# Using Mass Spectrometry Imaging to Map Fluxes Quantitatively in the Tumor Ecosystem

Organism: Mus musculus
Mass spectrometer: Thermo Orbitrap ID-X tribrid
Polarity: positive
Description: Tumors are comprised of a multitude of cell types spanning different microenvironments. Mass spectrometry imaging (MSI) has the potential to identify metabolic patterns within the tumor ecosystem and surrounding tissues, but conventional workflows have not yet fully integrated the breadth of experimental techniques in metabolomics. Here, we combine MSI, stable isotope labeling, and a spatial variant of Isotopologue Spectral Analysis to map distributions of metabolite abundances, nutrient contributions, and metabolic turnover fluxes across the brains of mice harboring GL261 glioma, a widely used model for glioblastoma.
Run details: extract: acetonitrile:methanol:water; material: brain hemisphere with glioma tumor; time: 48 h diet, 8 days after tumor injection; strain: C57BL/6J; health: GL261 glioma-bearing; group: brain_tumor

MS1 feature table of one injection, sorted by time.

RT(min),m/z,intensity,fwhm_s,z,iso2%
5.61,376.017,3.1e4,12,-,-
5.61,340.980,2.8e4,12,-,-
5.61,175.107,2.5e4,7,-,-
5.61,217.155,2.2e4,14,1,-
5.61,219.995,1.7e4,11,-,-
5.61,100.076,1.6e4,11,-,-
5.61,458.950,1.4e4,13,-,-
5.61,395.106,1.3e4,7,-,-
5.61,250.051,1.3e4,18,-,-
5.61,130.050,1.2e4,12,-,-
5.61,379.976,1.1e4,11,-,-
5.61,298.040,1.0e4,9,-,-
5.61,339.983,1.0e4,9,-,-
5.61,93.045,8.8e3,9,-,-
5.61,302.995,8.1e3,13,-,-
5.61,281.013,7.6e3,7,-,-
5.61,193.099,6.7e3,13,-,-
5.61,129.066,6.6e3,7,-,-
5.61,318.026,6.2e3,9,-,-
5.61,126.091,4.8e3,20,-,-
5.61,651.567,4.8e3,26,-,-
5.61,125.107,4.6e3,13,-,-
5.61,75.010,3.9e3,20,-,-
5.61,168.069,3.2e3,22,-,-
5.63,118.086,6.5e4,11,-,-
5.63,116.143,2.1e4,12,-,-
5.63,248.152,1.6e4,9,-,-
5.63,194.104,1.4e4,13,-,-
5.63,246.145,1.3e4,11,-,-
5.63,286.120,1.1e4,7,-,-
5.63,291.069,8.7e3,18,-,-
5.63,83.060,7.7e3,9,-,-
5.63,210.085,6.7e3,7,-,-
5.63,247.148,5.7e3,7,-,-
5.63,195.088,4.0e3,19,-,-
5.66,127.073,5.0e4,26,-,-
5.66,277.089,4.3e4,11,-,-
5.66,136.062,3.9e4,15,-,-
5.66,137.046,1.8e4,16,-,-
5.66,261.058,1.6e4,20,-,-
5.66,193.101,1.2e4,5,-,-
5.66,123.080,9.0e3,18,-,-
5.66,206.130,8.4e3,13,-,-
5.66,84.081,8.4e3,7,-,-
5.66,130.086,8.0e3,17,-,-
5.66,72.081,8.0e3,11,-,-
5.66,192.097,7.8e3,9,-,-
5.66,188.070,7.6e3,22,-,-
5.66,283.110,7.2e3,7,-,-
5.66,90.055,7.0e3,7,-,-
5.66,156.102,6.8e3,11,-,-
5.66,276.144,5.8e3,16,-,-
5.66,240.087,4.7e3,7,-,-
5.66,200.128,4.6e3,24,-,-
5.66,400.244,4.6e3,17,-,-
5.66,115.050,4.5e3,17,-,-
5.66,193.143,4.3e3,15,-,-
5.66,220.081,4.2e3,11,-,-
5.66,139.050,4.1e3,26,-,-
5.70,175.108,7.9e4,11,-,-
5.70,105.045,3.5e4,31,-,-
5.70,295.152,3.1e4,11,-,-
5.70,294.148,2.8e4,9,-,-
5.70,112.051,2.6e4,19,-,-
5.70,293.145,2.5e4,9,-,-
5.70,221.003,2.0e4,16,-,-
5.70,132.066,1.8e4,13,-,-
5.70,292.141,1.4e4,9,-,-
5.70,229.118,1.1e4,30,-,-
5.70,270.102,1.1e4,8,-,-
5.70,297.158,9.3e3,11,-,-
5.70,89.060,8.4e3,21,-,-
5.70,290.135,8.0e3,11,-,-
5.70,365.174,7.6e3,11,-,-
5.70,133.063,7.5e3,22,-,-
5.70,427.378,7.0e3,30,-,-
5.70,84.044,6.9e3,23,-,-
5.70,70.065,6.6e3,15,-,-
5.70,357.213,6.0e3,15,-,-
5.70,213.037,5.1e3,13,-,-
5.70,291.138,5.1e3,9,-,-
5.70,222.149,4.9e3,22,-,-
5.70,225.098,3.7e3,8,-,-
5.70,124.059,3.7e3,17,-,-
5.70,158.081,3.7e3,17,-,-
5.70,286.140,3.5e3,13,-,-
5.70,320.091,3.4e3,7,-,-
5.70,112.087,3.3e3,15,-,-
5.70,154.061,3.0e3,19,-,-
5.70,179.048,3.0e3,15,-,-
5.73,265.085,4.7e4,11,-,-
5.73,267.092,4.1e4,11,-,-
5.73,80.050,3.1e4,33,-,-
5.73,268.095,2.4e4,11,1,68
5.73,130.159,2.0e4,33,-,-
5.73,86.060,2.0e4,28,-,-
5.73,266.089,1.5e4,11,-,-
5.73,176.128,1.4e4,8,-,-
5.73,296.155,1.3e4,9,-,-
5.73,205.068,1.2e4,17,-,-
5.73,584.129,1.1e4,11,-,-
5.73,180.065,1.1e4,9,-,-
5.73,93.045,9.8e3,19,-,-
5.73,578.108,7.9e3,10,-,-
5.73,290.100,7.8e3,15,-,-
5.73,325.108,5.4e3,8,-,-
5.73,299.110,4.0e3,11,-,-
5.73,191.111,3.9e3,19,-,-
5.73,451.927,3.8e3,11,-,-
5.73,116.037,3.8e3,21,-,-
5.73,129.102,3.7e3,13,-,-
5.73,276.930,3.7e3,19,-,-
5.73,156.077,3.5e3,13,-,-
5.73,456.883,3.2e3,11,-,-
5.76,579.112,3.5e4,11,1,17
5.76,574.095,3.0e4,11,1,29
5.76,213.073,1.7e4,17,-,-
5.76,198.076,9.5e3,10,-,-
5.76,117.066,9.3e3,11,-,-
5.76,126.066,9.0e3,9,-,-
5.76,112.076,8.8e3,11,-,-
5.76,84.081,7.1e3,13,-,-
5.76,391.111,6.8e3,15,-,-
5.76,582.122,6.7e3,8,-,-
5.76,577.105,6.4e3,11,-,-
5.76,596.077,6.2e3,10,-,-
5.76,601.094,6.1e3,9,-,-
5.76,217.068,5.8e3,11,-,-
5.76,234.073,4.7e3,10,-,-
5.76,172.097,4.0e3,17,-,-
5.76,552.871,4.0e3,10,-,-
5.76,391.960,3.8e3,11,-,-
5.76,138.055,3.3e3,13,-,-
5.79,176.128,3.3e4,8,-,-
5.79,259.045,2.3e4,11,-,-
5.79,469.938,1.0e4,11,-,-
5.79,132.056,1.0e4,15,-,-
5.79,90.055,9.2e3,11,-,-
5.79,131.118,7.6e3,18,-,-
5.79,226.180,6.8e3,26,-,-
5.79,583.125,6.7e3,10,-,-
5.79,474.894,6.5e3,11,-,-
5.79,368.123,6.3e3,8,-,-
5.79,330.073,6.3e3,19,-,-
5.79,547.916,5.6e3,10,-,-
5.79,206.154,4.5e3,28,-,-
5.79,142.086,4.1e3,17,-,-
5.79,228.196,4.0e3,15,-,-
5.79,110.060,4.0e3,22,-,-
5.79,126.055,3.9e3,17,-,-
5.79,203.048,3.8e3,11,-,-
5.82,88.112,2.6e4,37,-,-
5.82,247.129,1.6e4,11,-,-
5.82,370.129,1.4e4,10,1,26
5.82,95.060,1.2e4,17,-,-
5.82,130.050,1.2e4,15,-,-
5.82,134.081,1.1e4,10,-,-
5.82,369.126,1.0e4,10,-,-
5.82,168.076,9.6e3,8,-,-
5.82,170.056,8.5e3,13,-,-
5.82,267.087,8.4e3,17,-,-
5.82,365.112,8.3e3,10,-,-
5.82,266.084,7.5e3,15,-,-
5.82,118.065,6.6e3,13,-,-
5.82,190.066,4.1e3,19,-,-
5.82,367.120,3.8e3,10,-,-
5.82,108.068,3.3e3,17,-,-
5.82,373.950,2.9e3,10,-,-
5.85,271.101,7.3e4,13,-,-
5.85,127.073,4.5e4,15,-,-
5.85,269.094,2.2e4,11,-,-
5.85,268.091,1.7e4,13,-,-
5.85,385.120,1.2e4,8,-,-
5.85,192.116,1.0e4,8,-,-
5.85,265.081,9.3e3,17,-,-
5.85,274.187,8.4e3,11,-,-
5.85,412.152,7.6e3,8,-,-
5.85,130.086,5.0e3,8,-,-
5.85,407.110,4.7e3,8,-,-
5.85,384.150,4.0e3,10,-,-
5.85,147.076,3.9e3,21,-,-
5.85,259.129,3.9e3,8,-,-
5.85,231.108,3.8e3,11,-,-
5.85,263.142,2.8e3,10,-,-
5.89,120.064,8.1e4,8,-,-
5.89,168.077,4.2e4,6,-,-
5.89,389.142,3.6e4,11,-,-
5.89,388.139,3.5e4,11,-,-
5.89,126.066,3.0e4,11,-,-
5.89,393.156,2.4e4,11,-,-
5.89,169.986,1.8e4,6,-,-
5.89,114.091,1.7e4,13,-,-
5.89,193.120,1.6e4,10,-,-
5.89,596.217,1.5e4,10,-,-
5.89,290.080,1.0e4,10,-,-
5.89,191.113,1.0e4,8,-,-
5.89,72.081,9.2e3,11,-,-
5.89,601.234,7.3e3,10,-,-
5.89,74.096,6.4e3,19,-,-
5.89,131.118,5.3e3,8,-,-
5.89,154.123,3.9e3,22,-,-
5.89,189.106,3.9e3,8,-,-
5.89,313.107,3.6e3,11,-,-
5.92,233.113,6.7e4,9,1,-
5.92,237.127,5.8e4,11,-,-
5.92,236.123,4.5e4,9,-,-
5.92,116.143,2.5e4,19,-,-
5.92,235.120,2.2e4,9,-,-
5.92,122.095,1.7e4,11,-,-
5.92,145.134,1.3e4,28,-,-
5.92,394.159,1.1e4,10,-,-
5.92,206.048,6.7e3,10,-,-
5.92,144.065,4.4e3,19,-,-
5.92,248.031,3.2e3,13,-,-
5.95,74.059,8.1e4,6,-,-
5.95,523.048,3.5e4,14,-,-
5.95,773.077,3.2e4,11,-,-
5.95,252.144,2.8e4,11,-,-
5.95,170.057,2.6e4,15,-,-
5.95,125.071,5.3e3,10,-,-
6.01,194.084,6.8e4,13,-,-
6.01,620.124,5.3e4,9,-,-
6.01,745.139,3.6e4,9,-,-
6.01,563.172,2.8e4,7,-,-
6.04,495.110,8.1e4,11,-,-
6.04,148.004,7.1e4,13,-,-
6.04,245.080,6.9e4,11,-,-
6.04,174.087,5.7e4,9,-,-
6.04,431.064,4.6e4,7,1,-
6.04,478.101,3.9e4,7,-,-
6.04,349.061,2.4e4,7,-,-
6.04,113.000,2.1e4,7,-,-
6.04,238.015,2.0e4,5,-,-
6.04,430.061,1.9e4,7,-,-
6.07,473.085,8.0e4,9,-,-
6.07,603.117,7.9e4,9,-,-
6.07,353.077,7.4e4,7,-,-
6.07,728.132,7.2e4,7,1,31
6.07,351.073,5.9e4,10,-,-
6.07,127.024,5.0e4,7,-,-
6.07,876.110,4.6e4,7,-,-
6.07,241.129,4.5e4,7,-,-
6.07,398.033,3.5e4,14,-,-
6.07,853.146,2.4e4,7,-,-
6.10,362.084,8.2e4,10,-,-
6.10,365.094,8.1e4,7,-,-
6.10,262.117,7.9e4,7,-,-
6.10,126.018,7.7e4,10,-,-
6.10,105.110,6.9e4,7,-,-
6.10,848.129,6.5e4,7,-,-
6.10,108.010,5.2e4,11,-,-
6.10,378.047,4.5e4,9,-,-
6.10,252.036,3.5e4,9,-,-
6.10,601.110,2.2e4,7,-,-
6.18,116.143,3.3e4,28,-,-
6.21,314.100,5.4e4,10,-,-
6.27,444.177,8.3e4,7,-,-
6.27,343.164,5.2e4,15,-,-
6.27,132.532,4.4e4,15,-,-
6.27,132.093,4.0e4,14,-,-
6.30,132.038,6.2e4,15,-,-
6.30,672.142,5.8e4,7,-,-
6.30,132.092,4.8e4,17,-,-
6.32,134.077,7.1e4,15,-,-
6.32,673.147,6.9e4,7,-,-
6.32,123.055,5.4e4,52,-,-
6.32,132.095,5.2e4,9,-,-
6.35,91.029,7.5e4,40,-,-
6.35,103.058,5.4e4,12,-,-
6.38,81.045,5.8e4,10,-,-
6.41,217.129,8.1e4,9,-,-
6.41,219.136,5.9e4,7,-,-
6.41,171.113,5.6e4,19,-,-
6.41,146.092,4.6e4,7,-,-
6.41,194.084,3.5e4,7,-,-
6.41,89.042,2.3e4,14,-,-
6.44,104.081,7.5e4,7,-,-
6.44,122.096,7.4e4,7,-,-
6.44,81.048,4.2e4,10,-,-
6.44,130.159,2.9e4,14,-,-
6.44,171.065,2.3e4,7,-,-
6.44,162.112,2.2e4,9,-,-
6.44,287.136,1.8e4,7,-,-
6.44,93.040,1.8e4,26,-,-
6.47,149.103,4.9e4,10,-,-
6.47,302.176,2.9e4,10,-,-
6.50,85.047,7.8e4,9,-,-
6.50,89.069,6.9e4,13,-,-
6.50,89.050,6.8e4,7,-,-
6.50,137.054,5.9e4,17,-,-
6.50,151.085,5.7e4,9,-,-
6.50,300.169,4.8e4,10,-,-
6.50,184.067,4.7e4,5,-,-
6.50,301.173,4.2e4,9,-,-
6.50,182.074,3.9e4,10,-,-
6.50,102.074,3.3e4,5,-,-
6.50,105.083,2.9e4,15,-,-
6.50,104.037,2.4e4,10,-,-
6.50,303.179,1.5e4,7,-,-
6.53,86.060,7.2e4,12,-,-
6.53,299.166,4.7e4,7,-,-
6.53,174.075,3.3e4,8,-,-
6.53,425.044,3.0e4,12,-,-
6.53,80.045,2.9e4,13,-,-
6.53,119.044,2.5e4,5,-,-
6.55,181.072,8.1e4,7,-,-
6.55,176.055,8.0e4,7,1,-
6.55,162.058,7.1e4,7,-,-
6.55,164.065,6.8e4,7,-,-
6.55,72.063,6.1e4,7,-,-
6.55,86.096,5.4e4,7,-,-
6.55,88.039,4.6e4,15,-,-
6.55,125.000,4.5e4,13,-,-
6.55,144.065,4.0e4,7,-,-
6.55,76.030,4.0e4,12,-,-
6.55,178.062,3.2e4,7,-,-
6.55,161.055,2.9e4,10,-,-
6.55,160.051,2.4e4,12,-,-
6.55,367.150,1.8e4,12,-,-
6.55,137.074,1.7e4,8,-,-
6.55,263.050,1.6e4,30,-,-
6.55,95.060,1.1e4,19,-,-
6.58,135.048,6.7e4,12,-,-
6.58,158.045,6.0e4,8,-,-
6.58,179.065,5.4e4,13,-,-
6.58,163.062,4.1e4,13,-,-
6.58,120.048,3.5e4,12,-,-
6.58,71.040,2.8e4,15,-,-
6.58,389.121,1.9e4,12,-,-
6.58,81.053,1.4e4,10,-,-
6.61,185.074,7.0e4,10,-,-
6.61,82.052,6.1e4,20,-,-
6.61,70.056,3.4e4,14,-,-
6.61,262.046,2.5e4,21,-,-
6.61,367.132,2.3e4,7,-,-
6.61,69.034,1.8e4,12,-,-
6.61,134.044,1.6e4,15,-,-
6.61,76.030,1.5e4,10,-,-
6.64,81.045,8.2e4,7,-,-
6.64,81.048,3.6e4,10,-,-
6.64,82.056,2.7e4,15,-,-
6.64,340.028,2.4e4,23,-,-
6.64,118.041,1.8e4,7,-,-
6.64,284.032,1.6e4,12,-,-
6.64,387.124,1.3e4,12,-,-
6.64,386.120,1.1e4,10,-,-
6.67,79.042,7.6e4,7,-,-
6.67,71.060,5.9e4,7,-,-
6.67,83.060,3.3e4,19,-,-
6.67,108.078,2.4e4,8,-,-
6.67,275.053,2.1e4,8,-,-
6.67,108.089,1.6e4,7,-,-
6.67,139.988,1.2e4,14,-,-
6.69,171.113,6.0e4,8,-,-
6.69,130.159,3.3e4,7,-,-
6.69,80.050,3.0e4,8,-,-
6.69,136.062,1.9e4,22,-,-
6.69,138.091,1.7e4,8,-,-
6.69,158.154,1.5e4,8,-,-
6.69,109.090,1.0e4,12,-,-
6.69,121.086,9.4e3,7,-,-
6.69,771.133,8.1e3,9,-,-
6.72,773.139,3.1e4,11,-,-
6.72,198.013,1.4e4,11,-,-
6.72,168.044,1.4e4,9,-,-
6.72,775.145,1.2e4,7,-,-
6.75,212.092,7.1e4,7,-,-
6.75,768.122,6.4e4,12,1,-
6.75,176.031,3.2e4,9,-,-
6.75,153.077,3.0e4,7,-,-
6.75,198.052,2.9e4,5,-,-
6.75,127.073,2.4e4,15,-,-
6.75,195.003,1.3e4,11,-,-
6.75,150.067,1.2e4,9,-,-
6.75,214.099,5.9e3,13,-,-
6.78,146.980,3.9e4,12,-,-
6.78,86.096,3.4e4,13,-,-
6.78,116.143,3.0e4,14,-,-
6.78,123.055,2.6e4,14,-,-
6.78,147.076,2.5e4,11,-,-
6.78,104.037,2.5e4,19,-,-
6.78,89.043,2.4e4,7,-,-
6.78,130.159,2.1e4,11,-,-
6.78,138.091,2.0e4,16,-,-
6.78,76.039,1.9e4,7,-,-
6.78,203.114,1.9e4,9,-,-
6.78,134.083,1.6e4,11,-,-
6.78,158.154,1.5e4,26,-,-
6.78,190.107,1.4e4,13,-,-
6.78,145.133,1.3e4,9,-,-
6.78,216.059,1.3e4,11,-,-
6.78,388.129,1.0e4,7,-,-
6.78,393.145,9.5e3,7,-,-
6.78,176.960,9.1e3,13,-,-
6.78,121.085,8.9e3,11,-,-
6.78,260.027,6.1e3,11,-,-
6.78,195.123,5.6e3,40,-,-
6.78,184.056,4.8e3,9,-,-
6.81,198.053,8.3e4,9,-,-
6.81,258.110,7.3e4,26,1,8
